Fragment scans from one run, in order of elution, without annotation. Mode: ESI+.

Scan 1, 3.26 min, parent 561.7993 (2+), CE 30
[217.118, 999]|[218.121, 635]|[231.097, 444]|[143.118, 305]|[232.101, 290]|[952.483, 231]|[187.108, 179]|[155.081, 121]|[851.471, 107]|[244.129, 101]|[203.103, 98]|[953.487, 87]|[127.086, 81]|[936.489, 66]

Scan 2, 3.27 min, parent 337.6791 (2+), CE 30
[244.129, 999]|[143.118, 921]|[72.081, 604]|[147.076, 274]|[233.128, 216]|[171.113, 138]|[261.123, 128]|[227.102, 122]|[130.050, 113]|[120.081, 97]|[245.132, 85]|[166.085, 82]|[165.594, 74]|[84.044, 72]

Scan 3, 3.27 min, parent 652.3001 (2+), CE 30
[242.113, 999]|[171.076, 781]|[388.183, 758]|[147.076, 670]|[313.151, 434]|[143.081, 395]|[916.416, 360]|[285.156, 320]|[898.405, 255]|[214.118, 194]|[1086.488, 173]|[339.166, 172]|[198.088, 164]|[769.347, 153]

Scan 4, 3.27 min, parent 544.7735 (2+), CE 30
[171.076, 999]|[442.728, 911]|[177.102, 766]|[771.400, 765]|[120.081, 740]|[143.082, 544]|[643.339, 476]|[714.377, 451]|[129.102, 378]|[242.114, 358]|[884.443, 343]|[528.316, 331]|[301.187, 320]|[244.166, 300]

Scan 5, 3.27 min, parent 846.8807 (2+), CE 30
[559.236, 999]|[1134.524, 498]|[462.184, 403]|[397.171, 336]|[616.259, 244]|[155.082, 240]|[1077.502, 239]|[569.239, 224]|[1070.527, 222]|[560.238, 220]|[300.119, 208]|[1135.530, 207]|[268.129, 201]|[454.194, 181]

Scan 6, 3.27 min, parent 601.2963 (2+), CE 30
[414.235, 999]|[618.325, 695]|[285.119, 557]|[171.076, 400]|[159.076, 310]|[508.264, 296]|[902.471, 290]|[141.066, 236]|[143.081, 223]|[1015.519, 217]|[731.410, 206]|[244.166, 201]|[370.209, 194]|[845.451, 189]

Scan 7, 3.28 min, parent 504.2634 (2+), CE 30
[244.129, 999]|[147.076, 140]|[233.128, 113]|[187.108, 72]|[261.123, 58]|[227.103, 47]|[407.192, 41]|[129.102, 30]|[155.081, 28]|[509.235, 23]|[127.087, 20]|[245.132, 17]|[171.077, 16]|[130.049, 13]

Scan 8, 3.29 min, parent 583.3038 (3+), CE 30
[612.310, 999]|[555.288, 495]|[183.149, 335]|[613.313, 272]|[171.076, 252]|[725.394, 242]|[992.511, 200]|[822.443, 198]|[155.081, 195]|[879.468, 194]|[442.240, 175]|[353.219, 165]|[411.727, 162]|[926.457, 155]

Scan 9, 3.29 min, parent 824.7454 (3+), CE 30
[992.516, 999]|[1162.618, 545]|[993.517, 513]|[612.311, 459]|[1163.620, 371]|[496.763, 283]|[1159.578, 264]|[555.289, 228]|[1159.086, 226]|[1277.646, 198]|[923.480, 181]|[994.523, 176]|[283.176, 173]|[1160.083, 167]

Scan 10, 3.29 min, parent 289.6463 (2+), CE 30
[70.065, 999]|[86.096, 953]|[129.576, 316]|[74.060, 254]|[202.107, 227]|[123.117, 183]|[120.081, 163]|[120.048, 128]|[229.154, 114]|[84.045, 84]|[332.128, 83]|[102.091, 81]|[129.102, 79]|[84.081, 71]

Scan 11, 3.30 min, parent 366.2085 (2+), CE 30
[86.096, 999]|[414.235, 493]|[618.325, 238]|[120.081, 198]|[244.166, 173]|[415.238, 82]|[619.328, 77]|[301.187, 68]|[86.060, 58]|[226.155, 53]|[171.076, 46]|[143.118, 45]|[561.305, 40]|[171.113, 40]

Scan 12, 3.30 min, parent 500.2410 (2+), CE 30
[187.108, 999]|[155.081, 653]|[244.129, 526]|[127.087, 401]|[169.134, 165]|[145.061, 155]|[497.273, 143]|[254.150, 121]|[147.077, 104]|[242.078, 100]|[129.102, 97]|[197.129, 92]|[215.140, 79]|[311.172, 79]

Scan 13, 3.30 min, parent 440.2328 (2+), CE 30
[155.081, 999]|[187.108, 939]|[183.149, 729]|[127.087, 653]|[357.178, 278]|[256.129, 277]|[173.092, 273]|[454.228, 233]|[240.171, 199]|[268.129, 178]|[341.218, 169]|[268.166, 161]|[535.288, 158]|[325.192, 142]

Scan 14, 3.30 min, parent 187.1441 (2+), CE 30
[86.096, 999]|[84.081, 521]|[129.102, 315]|[146.060, 249]|[260.197, 222]|[243.170, 118]|[147.113, 117]|[69.070, 69]|[87.100, 43]|[101.107, 42]|[144.080, 39]|[163.940, 39]|[187.144, 35]|[132.102, 33]

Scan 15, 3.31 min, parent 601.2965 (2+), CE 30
[414.234, 999]|[618.324, 646]|[171.076, 433]|[285.119, 363]|[159.076, 355]|[903.462, 347]|[143.082, 323]|[286.103, 318]|[508.758, 308]|[141.066, 261]|[731.409, 236]|[846.443, 228]|[619.327, 208]|[244.165, 186]

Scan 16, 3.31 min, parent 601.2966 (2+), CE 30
[414.235, 999]|[618.325, 690]|[171.076, 440]|[508.757, 366]|[903.460, 361]|[159.076, 319]|[286.103, 299]|[143.081, 290]|[285.119, 269]|[141.066, 256]|[731.408, 247]|[244.165, 225]|[846.439, 219]|[415.238, 192]

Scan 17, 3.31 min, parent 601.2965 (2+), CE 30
[414.235, 999]|[618.324, 673]|[508.756, 446]|[171.076, 435]|[903.458, 411]|[286.103, 363]|[159.076, 336]|[731.408, 329]|[143.081, 320]|[846.436, 249]|[141.066, 221]|[244.165, 202]|[509.257, 187]|[619.326, 183]

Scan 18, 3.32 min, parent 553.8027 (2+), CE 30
[143.118, 999]|[155.082, 846]|[936.490, 619]|[187.108, 617]|[127.087, 589]|[835.479, 444]|[244.129, 405]|[920.489, 263]|[937.493, 258]|[821.466, 170]|[863.474, 160]|[169.133, 143]|[750.392, 131]|[892.498, 131]

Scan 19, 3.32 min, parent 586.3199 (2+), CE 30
[416.214, 999]|[270.145, 985]|[341.182, 616]|[171.076, 575]|[242.150, 333]|[412.257, 246]|[188.103, 202]|[400.227, 159]|[313.187, 158]|[229.155, 139]|[440.251, 125]|[327.166, 118]|[483.294, 108]|[171.113, 98]

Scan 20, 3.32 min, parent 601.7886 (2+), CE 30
[414.235, 999]|[618.324, 704]|[903.458, 463]|[508.757, 462]|[171.076, 409]|[286.103, 379]|[143.081, 329]|[159.076, 322]|[731.408, 315]|[846.435, 291]|[509.258, 224]|[141.066, 206]|[619.329, 187]|[371.193, 187]

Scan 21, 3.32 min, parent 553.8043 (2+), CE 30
[143.118, 999]|[155.081, 934]|[936.490, 673]|[127.087, 671]|[187.108, 665]|[244.129, 452]|[835.481, 408]|[169.133, 327]|[937.495, 280]|[920.495, 270]|[396.187, 227]|[272.160, 220]|[706.354, 215]|[821.460, 182]

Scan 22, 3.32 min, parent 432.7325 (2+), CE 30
[593.304, 999]|[155.081, 596]|[576.279, 501]|[169.133, 408]|[127.087, 403]|[101.071, 340]|[594.307, 260]|[226.119, 224]|[340.160, 207]|[226.153, 199]|[577.287, 166]|[254.150, 166]|[575.292, 157]|[283.138, 145]

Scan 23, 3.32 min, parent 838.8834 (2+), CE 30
[559.235, 999]|[1118.530, 457]|[397.172, 381]|[462.183, 379]|[155.081, 354]|[616.254, 278]|[569.239, 272]|[1061.510, 261]|[1054.530, 254]|[1119.534, 232]|[268.129, 224]|[300.119, 217]|[454.193, 213]|[505.242, 208]

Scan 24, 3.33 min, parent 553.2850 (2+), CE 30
[155.082, 999]|[143.118, 740]|[936.490, 688]|[127.086, 596]|[706.351, 469]|[244.129, 465]|[834.409, 414]|[169.134, 413]|[187.108, 409]|[396.188, 384]|[835.473, 370]|[272.161, 314]|[254.150, 285]|[226.154, 278]

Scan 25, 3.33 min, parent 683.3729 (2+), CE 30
[513.267, 999]|[367.197, 327]|[339.203, 281]|[343.198, 251]|[424.219, 135]|[171.076, 111]|[169.134, 96]|[197.128, 91]|[497.272, 61]|[268.129, 60]|[400.219, 51]|[514.269, 47]|[254.150, 45]|[925.493, 39]

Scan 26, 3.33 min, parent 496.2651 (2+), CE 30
[187.108, 999]|[155.081, 526]|[244.129, 470]|[129.102, 369]|[127.086, 336]|[493.240, 301]|[649.328, 190]|[171.076, 168]|[255.145, 167]|[592.307, 156]|[612.310, 147]|[631.320, 144]|[564.312, 117]|[465.245, 101]

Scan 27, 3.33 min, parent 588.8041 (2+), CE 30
[155.081, 999]|[169.134, 557]|[171.077, 529]|[260.124, 514]|[905.451, 493]|[127.087, 454]|[272.160, 423]|[706.353, 415]|[129.066, 409]|[396.187, 360]|[254.149, 357]|[329.182, 326]|[649.329, 317]|[226.155, 301]

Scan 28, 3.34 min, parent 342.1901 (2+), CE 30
[143.118, 999]|[86.096, 436]|[147.076, 427]|[90.055, 413]|[169.134, 373]|[171.076, 308]|[339.203, 284]|[197.128, 150]|[367.198, 135]|[72.081, 129]|[268.129, 125]|[75.055, 120]|[171.112, 106]|[424.219, 95]

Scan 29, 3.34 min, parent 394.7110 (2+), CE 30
[86.096, 999]|[132.102, 513]|[102.055, 439]|[528.278, 415]|[629.325, 301]|[84.044, 282]|[500.284, 273]|[399.235, 272]|[110.071, 226]|[657.320, 197]|[120.081, 195]|[243.134, 183]|[233.164, 165]|[197.128, 153]

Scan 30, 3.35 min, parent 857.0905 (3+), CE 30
[217.118, 999]|[256.129, 341]|[274.140, 252]|[1194.542, 147]|[442.230, 145]|[564.279, 134]|[621.301, 128]|[1159.609, 119]|[183.149, 115]|[1137.515, 113]|[499.254, 112]|[226.119, 92]|[969.430, 90]|[1195.536, 88]

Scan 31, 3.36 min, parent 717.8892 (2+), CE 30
[924.489, 999]|[725.394, 906]|[853.452, 774]|[171.076, 546]|[270.145, 459]|[1193.627, 340]|[925.493, 316]|[854.455, 254]|[242.150, 234]|[726.398, 208]|[442.241, 193]|[341.182, 190]|[188.103, 184]|[1194.629, 181]

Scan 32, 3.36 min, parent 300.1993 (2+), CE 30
[143.094, 999]|[193.138, 646]|[250.154, 460]|[123.117, 398]|[216.123, 384]|[245.149, 265]|[202.107, 262]|[459.270, 189]|[116.071, 177]|[85.065, 169]|[165.107, 150]|[193.640, 149]|[159.065, 123]|[250.656, 122]

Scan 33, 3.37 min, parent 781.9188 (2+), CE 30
[1193.627, 999]|[1194.626, 436]|[924.489, 364]|[853.452, 302]|[725.394, 282]|[342.214, 255]|[257.124, 221]|[171.077, 144]|[597.315, 128]|[268.165, 122]|[925.493, 115]|[270.145, 113]|[197.128, 101]|[442.242, 94]

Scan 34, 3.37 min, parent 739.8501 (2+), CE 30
[189.087, 999]|[876.422, 122]|[603.276, 81]|[748.363, 68]|[387.202, 66]|[268.130, 60]|[190.090, 53]|[1290.608, 52]|[651.312, 50]|[877.424, 49]|[819.399, 48]|[691.343, 45]|[1143.544, 45]|[858.417, 44]

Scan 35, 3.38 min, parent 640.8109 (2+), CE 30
[229.155, 999]|[155.082, 432]|[286.176, 249]|[342.166, 220]|[343.168, 211]|[397.170, 135]|[415.181, 131]|[183.149, 107]|[230.157, 105]|[416.179, 97]|[797.343, 94]|[171.077, 92]|[585.241, 87]|[238.118, 85]

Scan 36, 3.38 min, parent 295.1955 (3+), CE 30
[123.117, 999]|[102.091, 830]|[193.138, 755]|[202.107, 734]|[143.094, 556]|[216.123, 518]|[302.196, 429]|[136.076, 357]|[345.238, 270]|[223.487, 207]|[250.154, 200]|[193.640, 177]|[416.227, 171]|[159.065, 139]

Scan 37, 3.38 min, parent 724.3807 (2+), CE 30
[992.516, 999]|[993.519, 401]|[612.310, 257]|[496.762, 208]|[555.288, 118]|[343.161, 110]|[879.468, 103]|[428.256, 100]|[411.727, 100]|[822.446, 94]|[211.180, 84]|[497.263, 82]|[315.166, 78]|[353.219, 76]

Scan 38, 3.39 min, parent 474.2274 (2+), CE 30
[189.087, 999]|[177.102, 181]|[120.081, 160]|[171.076, 160]|[284.161, 77]|[527.284, 77]|[254.114, 76]|[272.124, 75]|[188.103, 74]|[190.090, 69]|[537.267, 54]|[460.257, 46]|[129.102, 41]|[424.178, 38]

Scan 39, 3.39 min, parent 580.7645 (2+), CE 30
[244.129, 999]|[177.102, 951]|[155.081, 925]|[258.109, 793]|[301.151, 784]|[171.076, 723]|[127.087, 539]|[226.119, 537]|[188.103, 440]|[286.104, 415]|[399.187, 398]|[169.097, 392]|[543.205, 390]|[699.333, 388]

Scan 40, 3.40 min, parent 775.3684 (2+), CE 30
[260.124, 999]|[171.077, 347]|[876.420, 126]|[674.315, 104]|[1290.616, 102]|[748.363, 87]|[261.126, 77]|[268.130, 70]|[819.396, 70]|[189.087, 62]|[651.314, 62]|[691.344, 58]|[858.409, 49]|[155.082, 48]

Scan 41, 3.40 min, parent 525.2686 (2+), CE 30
[244.129, 999]|[215.139, 316]|[155.081, 292]|[272.160, 220]|[127.087, 168]|[254.150, 159]|[147.076, 132]|[329.182, 118]|[169.134, 97]|[227.102, 66]|[226.155, 62]|[226.119, 60]|[396.188, 53]|[197.129, 47]

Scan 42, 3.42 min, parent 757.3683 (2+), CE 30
[229.155, 999]|[496.276, 821]|[399.224, 470]|[1018.459, 289]|[215.139, 266]|[155.082, 196]|[268.129, 192]|[718.345, 185]|[493.242, 174]|[553.299, 168]|[497.282, 155]|[793.352, 152]|[286.175, 119]|[325.151, 116]

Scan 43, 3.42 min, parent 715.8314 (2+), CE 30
[260.124, 999]|[171.076, 343]|[261.126, 83]|[577.263, 80]|[483.258, 77]|[188.103, 75]|[318.145, 63]|[284.160, 54]|[455.261, 51]|[290.150, 46]|[355.197, 44]|[446.203, 37]|[242.114, 36]|[517.241, 35]

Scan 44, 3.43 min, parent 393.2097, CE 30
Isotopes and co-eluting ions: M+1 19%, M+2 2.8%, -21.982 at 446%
[393.209, 999]|[86.096, 19]|[70.065, 13]|[120.081, 11]|[72.081, 6]

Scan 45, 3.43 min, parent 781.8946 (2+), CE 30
[992.516, 999]|[993.518, 364]|[612.310, 162]|[496.761, 111]|[286.139, 93]|[1277.646, 83]|[458.188, 82]|[555.288, 79]|[258.145, 73]|[879.468, 71]|[241.118, 71]|[822.445, 63]|[353.219, 57]|[1105.599, 52]

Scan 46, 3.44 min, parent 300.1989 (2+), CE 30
[193.138, 999]|[102.091, 450]|[86.096, 345]|[123.117, 328]|[202.107, 298]|[193.640, 207]|[216.123, 151]|[120.044, 130]|[302.196, 112]|[138.055, 111]|[132.102, 111]|[345.238, 93]|[324.217, 89]|[416.228, 61]

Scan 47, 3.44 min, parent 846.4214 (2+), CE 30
[215.139, 999]|[272.160, 621]|[1392.689, 597]|[1210.545, 590]|[155.081, 570]|[985.434, 382]|[1477.702, 376]|[1153.526, 314]|[1420.683, 291]|[1125.531, 290]|[1393.683, 285]|[1211.545, 242]|[928.410, 229]|[183.149, 215]

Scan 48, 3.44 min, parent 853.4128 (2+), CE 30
[242.113, 999]|[171.076, 648]|[416.214, 550]|[341.182, 425]|[1290.612, 418]|[313.187, 417]|[876.422, 305]|[1291.611, 227]|[819.401, 184]|[830.402, 183]|[748.362, 182]|[651.308, 172]|[214.119, 159]|[1162.555, 159]

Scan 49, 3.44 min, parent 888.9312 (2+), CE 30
[242.114, 999]|[171.076, 617]|[487.251, 490]|[1290.612, 451]|[313.187, 444]|[341.182, 382]|[876.420, 322]|[1291.616, 322]|[260.124, 257]|[577.262, 187]|[901.441, 177]|[214.119, 173]|[748.362, 172]|[819.399, 169]

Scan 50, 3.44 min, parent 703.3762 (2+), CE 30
[952.486, 999]|[171.076, 780]|[837.458, 439]|[187.108, 429]|[953.487, 354]|[618.322, 340]|[244.129, 330]|[1122.591, 293]|[1049.536, 250]|[1235.639, 249]|[992.514, 244]|[618.823, 219]|[1065.570, 212]|[399.188, 202]

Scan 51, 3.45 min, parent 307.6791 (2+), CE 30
[189.087, 999]|[86.060, 877]|[129.102, 690]|[72.081, 475]|[86.096, 367]|[157.097, 172]|[225.160, 79]|[197.165, 75]|[70.065, 72]|[313.188, 71]|[190.091, 56]|[211.144, 55]|[256.166, 49]|[68.050, 48]

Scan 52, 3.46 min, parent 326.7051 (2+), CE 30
[244.129, 999]|[70.065, 635]|[72.081, 550]|[86.096, 454]|[185.165, 409]|[147.076, 284]|[169.133, 213]|[227.102, 153]|[197.128, 152]|[213.160, 140]|[310.213, 95]|[130.050, 93]|[245.132, 89]|[84.044, 58]

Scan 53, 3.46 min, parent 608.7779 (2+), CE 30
[189.087, 999]|[541.225, 321]|[171.076, 314]|[188.103, 172]|[729.305, 151]|[460.255, 124]|[177.102, 115]|[371.156, 112]|[284.160, 107]|[256.166, 100]|[513.229, 94]|[542.229, 62]|[190.090, 60]|[341.185, 59]

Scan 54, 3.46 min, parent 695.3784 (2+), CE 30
[936.490, 999]|[171.076, 870]|[187.108, 531]|[821.463, 485]|[937.492, 394]|[244.129, 381]|[610.326, 325]|[1106.597, 314]|[1219.643, 277]|[155.082, 270]|[976.521, 233]|[1033.545, 229]|[948.527, 222]|[399.187, 219]

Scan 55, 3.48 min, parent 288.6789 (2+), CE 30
[116.071, 999]|[110.071, 604]|[70.065, 487]|[251.150, 434]|[86.096, 411]|[223.155, 330]|[160.608, 84]|[252.154, 42]|[117.074, 35]|[138.066, 34]|[224.158, 34]|[129.102, 32]|[178.134, 31]|[183.149, 28]

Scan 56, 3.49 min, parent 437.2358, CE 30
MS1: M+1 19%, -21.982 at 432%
[437.235, 999]|[86.096, 10]|[70.065, 10]

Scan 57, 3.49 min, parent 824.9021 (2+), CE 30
[359.192, 999]|[242.114, 675]|[171.077, 663]|[1290.612, 243]|[773.383, 217]|[876.420, 209]|[189.123, 150]|[651.311, 147]|[748.363, 142]|[1291.611, 132]|[819.403, 123]|[214.118, 120]|[1143.530, 120]|[268.130, 114]

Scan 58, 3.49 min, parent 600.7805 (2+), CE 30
[173.092, 999]|[171.076, 343]|[541.225, 329]|[188.103, 193]|[284.160, 147]|[713.309, 134]|[371.156, 124]|[177.102, 119]|[256.165, 113]|[460.255, 112]|[513.230, 104]|[341.185, 65]|[355.156, 65]|[523.215, 65]

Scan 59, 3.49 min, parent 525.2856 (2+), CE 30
[187.108, 999]|[454.229, 563]|[155.081, 540]|[143.118, 456]|[357.177, 446]|[127.087, 396]|[511.249, 327]|[244.129, 270]|[183.149, 250]|[171.113, 228]|[268.129, 161]|[325.150, 139]|[311.170, 109]|[408.225, 108]

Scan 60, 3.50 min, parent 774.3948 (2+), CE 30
[215.139, 999]|[1248.632, 636]|[272.161, 614]|[155.082, 603]|[1066.493, 569]|[1333.653, 415]|[1276.628, 356]|[1249.634, 309]|[841.380, 308]|[1009.471, 245]|[1067.496, 224]|[1334.652, 215]|[1277.633, 209]|[784.361, 193]

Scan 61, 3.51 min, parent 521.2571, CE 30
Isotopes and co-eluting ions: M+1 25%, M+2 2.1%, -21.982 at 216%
[521.256, 999]|[57.918, 49]|[70.065, 9]|[86.096, 7]

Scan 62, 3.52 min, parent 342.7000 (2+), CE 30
[243.134, 999]|[86.096, 606]|[213.087, 417]|[230.113, 368]|[215.139, 246]|[133.061, 224]|[356.218, 212]|[72.081, 113]|[116.071, 96]|[244.137, 94]|[87.055, 91]|[340.187, 62]|[185.165, 56]|[199.180, 50]

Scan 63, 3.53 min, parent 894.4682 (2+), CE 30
[1235.638, 999]|[1236.638, 456]|[837.457, 242]|[1405.744, 201]|[422.203, 195]|[952.484, 155]|[169.133, 151]|[337.187, 144]|[1406.739, 102]|[254.150, 90]|[365.182, 84]|[266.113, 70]|[838.459, 69]|[440.214, 65]

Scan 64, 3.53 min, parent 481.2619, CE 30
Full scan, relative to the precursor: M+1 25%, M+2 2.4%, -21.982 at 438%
[481.261, 999]|[86.096, 8]|[70.065, 5]

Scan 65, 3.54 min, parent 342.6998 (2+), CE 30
[243.134, 999]|[86.096, 658]|[213.087, 432]|[230.113, 384]|[215.139, 266]|[356.218, 207]|[133.061, 204]|[244.137, 122]|[87.055, 102]|[185.164, 59]|[340.188, 56]|[357.222, 49]|[214.150, 40]|[230.158, 36]

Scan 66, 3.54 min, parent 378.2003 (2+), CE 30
[86.096, 999]|[212.103, 773]|[229.155, 768]|[167.081, 239]|[157.061, 191]|[184.108, 188]|[203.066, 150]|[175.071, 131]|[309.145, 122]|[115.087, 112]|[183.149, 97]|[316.150, 92]|[87.055, 92]|[230.158, 77]

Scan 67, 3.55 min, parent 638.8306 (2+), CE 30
[215.139, 999]|[155.081, 610]|[272.160, 451]|[493.277, 156]|[216.142, 102]|[795.359, 102]|[226.119, 100]|[187.071, 98]|[465.280, 95]|[436.253, 94]|[539.320, 84]|[482.300, 84]|[408.266, 79]|[159.076, 79]

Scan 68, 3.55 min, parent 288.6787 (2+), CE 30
[116.071, 999]|[70.065, 613]|[110.071, 585]|[251.150, 421]|[86.096, 408]|[223.155, 326]|[129.102, 62]|[130.065, 60]|[219.113, 59]|[160.608, 57]|[252.154, 53]|[72.081, 41]|[183.149, 40]|[138.066, 40]

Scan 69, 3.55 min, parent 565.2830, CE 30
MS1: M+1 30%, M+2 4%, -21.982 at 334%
[565.283, 999]|[70.065, 7]

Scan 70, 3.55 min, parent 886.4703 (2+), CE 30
[1219.643, 999]|[1220.643, 461]|[821.462, 243]|[422.202, 197]|[1389.753, 187]|[337.186, 152]|[936.490, 150]|[169.134, 149]|[254.150, 103]|[1390.748, 102]|[365.180, 89]|[266.113, 76]|[822.465, 76]|[553.298, 70]

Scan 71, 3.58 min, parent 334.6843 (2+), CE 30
[201.123, 999]|[212.103, 588]|[229.154, 541]|[86.096, 482]|[156.102, 121]|[184.109, 121]|[141.102, 105]|[167.081, 103]|[195.076, 89]|[120.081, 75]|[202.127, 73]|[183.149, 67]|[183.113, 60]|[309.147, 52]

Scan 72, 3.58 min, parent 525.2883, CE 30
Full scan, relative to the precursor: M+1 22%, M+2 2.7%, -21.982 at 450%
[525.288, 999]|[70.065, 6]

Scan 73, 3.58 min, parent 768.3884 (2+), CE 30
[400.181, 999]|[457.204, 486]|[303.130, 428]|[1080.533, 315]|[187.071, 305]|[155.082, 257]|[255.134, 230]|[171.076, 223]|[624.335, 221]|[343.160, 206]|[428.248, 168]|[681.357, 166]|[383.154, 166]|[286.140, 164]

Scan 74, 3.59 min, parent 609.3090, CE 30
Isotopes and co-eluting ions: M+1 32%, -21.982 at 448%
[609.308, 999]|[70.065, 8]|[337.223, 6]

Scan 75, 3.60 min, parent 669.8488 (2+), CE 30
[229.155, 999]|[212.103, 393]|[230.158, 380]|[399.224, 333]|[441.254, 195]|[213.106, 170]|[171.076, 141]|[440.252, 94]|[270.144, 67]|[286.176, 66]|[242.150, 55]|[184.108, 48]|[341.182, 46]|[188.102, 38]

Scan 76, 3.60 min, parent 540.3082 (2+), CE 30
[215.139, 999]|[200.139, 659]|[638.352, 184]|[308.197, 150]|[620.340, 147]|[537.304, 132]|[155.118, 114]|[852.483, 112]|[183.113, 95]|[409.247, 93]|[228.134, 92]|[216.142, 80]|[610.357, 80]|[391.234, 74]

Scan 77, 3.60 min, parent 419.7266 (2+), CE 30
[230.113, 999]|[263.139, 522]|[337.223, 503]|[155.081, 362]|[183.149, 300]|[213.087, 214]|[217.133, 207]|[252.134, 202]|[365.219, 194]|[320.160, 140]|[133.061, 133]|[399.204, 126]|[245.128, 125]|[231.117, 80]

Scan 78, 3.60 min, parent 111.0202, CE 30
[88.004, 999]|[78.999, 440]|[111.020, 312]|[42.034, 117]|[89.002, 107]|[97.010, 101]|[87.004, 69]|[77.999, 53]|[100.014, 50]|[90.008, 50]|[79.997, 46]|[99.013, 33]|[69.994, 32]|[91.009, 31]

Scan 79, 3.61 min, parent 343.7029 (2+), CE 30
[430.256, 999]|[458.251, 752]|[185.165, 689]|[86.096, 561]|[229.155, 507]|[214.130, 238]|[431.259, 223]|[199.181, 185]|[459.255, 168]|[213.160, 142]|[230.158, 90]|[413.228, 81]|[197.103, 80]|[245.185, 76]

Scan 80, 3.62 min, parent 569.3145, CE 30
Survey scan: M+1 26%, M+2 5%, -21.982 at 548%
[569.314, 999]|[569.079, 6]|[569.551, 6]|[569.496, 5]

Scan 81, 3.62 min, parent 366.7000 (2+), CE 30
[101.071, 999]|[118.086, 694]|[102.055, 583]|[120.081, 577]|[84.044, 573]|[233.165, 569]|[86.096, 306]|[261.160, 300]|[389.219, 228]|[207.113, 201]|[227.102, 170]|[183.113, 167]|[199.108, 147]|[229.119, 129]

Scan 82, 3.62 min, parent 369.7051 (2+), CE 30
[116.071, 999]|[293.161, 163]|[86.096, 150]|[377.182, 97]|[152.082, 93]|[275.150, 79]|[272.124, 77]|[247.155, 65]|[251.150, 63]|[349.187, 55]|[413.204, 51]|[254.114, 46]|[110.071, 43]|[117.074, 43]

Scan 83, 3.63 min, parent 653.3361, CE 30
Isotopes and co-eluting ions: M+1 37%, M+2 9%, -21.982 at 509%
[653.335, 999]|[244.129, 12]|[70.065, 7]

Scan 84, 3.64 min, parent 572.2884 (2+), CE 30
[187.108, 999]|[357.178, 592]|[300.119, 308]|[589.299, 280]|[143.118, 275]|[171.077, 248]|[244.129, 198]|[155.082, 147]|[358.179, 92]|[617.293, 86]|[263.139, 83]|[759.382, 79]|[504.208, 77]|[188.111, 74]

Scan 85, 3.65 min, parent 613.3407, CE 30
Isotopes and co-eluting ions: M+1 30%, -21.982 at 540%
[613.340, 999]|[68.150, 49]

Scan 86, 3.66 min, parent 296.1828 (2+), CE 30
[89.060, 999]|[133.086, 429]|[80.054, 268]|[73.028, 268]|[102.067, 181]|[124.081, 95]|[177.113, 83]|[87.044, 58]|[90.063, 39]|[146.094, 33]|[70.065, 32]|[120.081, 30]|[134.089, 28]|[100.568, 20]

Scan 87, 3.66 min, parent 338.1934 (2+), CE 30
[89.060, 999]|[87.044, 390]|[133.086, 361]|[99.044, 178]|[122.065, 172]|[111.044, 154]|[155.070, 115]|[144.078, 84]|[100.052, 69]|[73.028, 64]|[83.049, 59]|[131.070, 57]|[129.055, 54]|[177.112, 50]

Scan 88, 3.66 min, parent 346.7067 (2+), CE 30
[89.060, 999]|[133.086, 438]|[87.044, 329]|[99.044, 166]|[111.044, 125]|[122.065, 124]|[155.070, 115]|[144.078, 105]|[177.112, 82]|[131.070, 60]|[175.097, 60]|[166.091, 52]|[100.052, 49]|[129.054, 47]

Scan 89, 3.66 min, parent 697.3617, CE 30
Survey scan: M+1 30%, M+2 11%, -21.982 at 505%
[697.361, 999]|[697.681, 7]|[697.043, 7]|[697.108, 6]|[697.607, 5]

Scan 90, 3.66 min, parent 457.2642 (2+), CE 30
[133.086, 999]|[111.044, 246]|[177.112, 164]|[155.070, 149]|[195.122, 125]|[229.154, 104]|[199.097, 98]|[99.044, 94]|[137.060, 89]|[151.097, 86]|[113.059, 86]|[243.122, 76]|[131.070, 74]|[239.149, 56]

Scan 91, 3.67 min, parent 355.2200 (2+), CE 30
[89.060, 999]|[133.086, 527]|[87.044, 252]|[99.044, 161]|[111.044, 140]|[177.112, 137]|[155.070, 119]|[144.078, 108]|[122.065, 91]|[166.092, 87]|[175.097, 81]|[131.070, 60]|[219.123, 59]|[173.080, 54]

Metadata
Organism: Lacticaseibacillus casei
MS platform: Thermo Orbitrap Exploris 120
Treatment: hydrogen peroxide oxidative stress
Time: 2 hours
Material: bacterial cells
Medium: MRS
Dose: 1.5 mM
Method: positive ion mode, reversed phase
Genotype: wild type
Project: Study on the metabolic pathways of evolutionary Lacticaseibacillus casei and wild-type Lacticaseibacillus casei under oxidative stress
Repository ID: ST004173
